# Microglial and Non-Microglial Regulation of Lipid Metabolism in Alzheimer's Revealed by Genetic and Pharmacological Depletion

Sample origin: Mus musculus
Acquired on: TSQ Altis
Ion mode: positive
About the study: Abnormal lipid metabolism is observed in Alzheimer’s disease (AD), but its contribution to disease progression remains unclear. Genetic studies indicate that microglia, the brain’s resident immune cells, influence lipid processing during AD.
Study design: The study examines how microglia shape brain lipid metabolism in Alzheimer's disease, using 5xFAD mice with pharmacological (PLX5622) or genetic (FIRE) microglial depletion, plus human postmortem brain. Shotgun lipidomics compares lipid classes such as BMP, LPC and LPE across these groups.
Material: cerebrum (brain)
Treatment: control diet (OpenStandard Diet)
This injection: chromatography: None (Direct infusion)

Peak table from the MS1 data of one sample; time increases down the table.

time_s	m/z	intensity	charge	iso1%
402	981.2	1.9e5	-	-
403	874.0	2.7e5	-	-
403	895.0	2.5e5	-	-
403	997.8	2.4e5	-	-
404	908.6	2.2e5	-	-
404	977.6	2.0e5	1	94
404	881.1	1.8e5	-	-
405	777.8	3.7e5	-	-
405	897.4	2.9e5	-	-
405	928.0	2.4e5	-	-
405	957.9	2.2e5	-	-
405	983.8	2.1e5	-	-
405	966.5	2.1e5	-	-
405	926.2	1.9e5	-	-
406	939.7	4.3e5	-	-
406	982.1	2.1e5	-	-
406	928.6	2.0e5	-	-
406	640.7	1.9e5	-	-
406	932.1	1.8e5	-	-
406	668.1	1.8e5	-	-
407	882.7	2.8e5	-	-
407	852.3	2.2e5	-	-
407	861.3	2.1e5	-	-
407	979.5	2.0e5	-	-
407	638.2	2.0e5	-	-
408	828.0	3.8e5	-	-
408	719.3	2.5e5	-	-
408	927.3	2.2e5	-	-
409	707.2	4.7e5	1	72
409	711.9	2.0e5	-	-
409	955.5	1.9e5	-	-
410	749.0	3.8e5	-	-
410	884.8	3.4e5	-	-
410	649.0	2.0e5	-	-
410	933.1	1.9e5	-	-
410	950.9	1.9e5	-	-
410	971.4	2.2e5	-	-
411	984.2	2.6e5	-	-
411	983.4	2.2e5	-	-
411	982.1	2.2e5	-	-
411	641.1	2.2e5	-	-
411	860.0	1.8e5	-	-
412	941.8	3.3e5	-	-
412	870.3	2.5e5	-	-
412	894.8	2.4e5	-	-
412	938.6	2.4e5	-	-
412	892.3	2.0e5	-	-
412	609.9	1.9e5	-	-
412	641.8	1.8e5	-	-
412	610.9	1.8e5	-	-
414	711.3	2.6e5	-	-
414	666.6	2.4e5	-	-
414	748.5	4.7e5	-	-
414	651.0	2.3e5	-	-
414	689.1	1.9e5	-	-
415	724.9	3.9e5	-	-
415	621.8	2.5e5	-	-
415	863.4	2.4e5	-	-
415	994.6	2.2e5	-	-
415	729.1	2.1e5	-	-
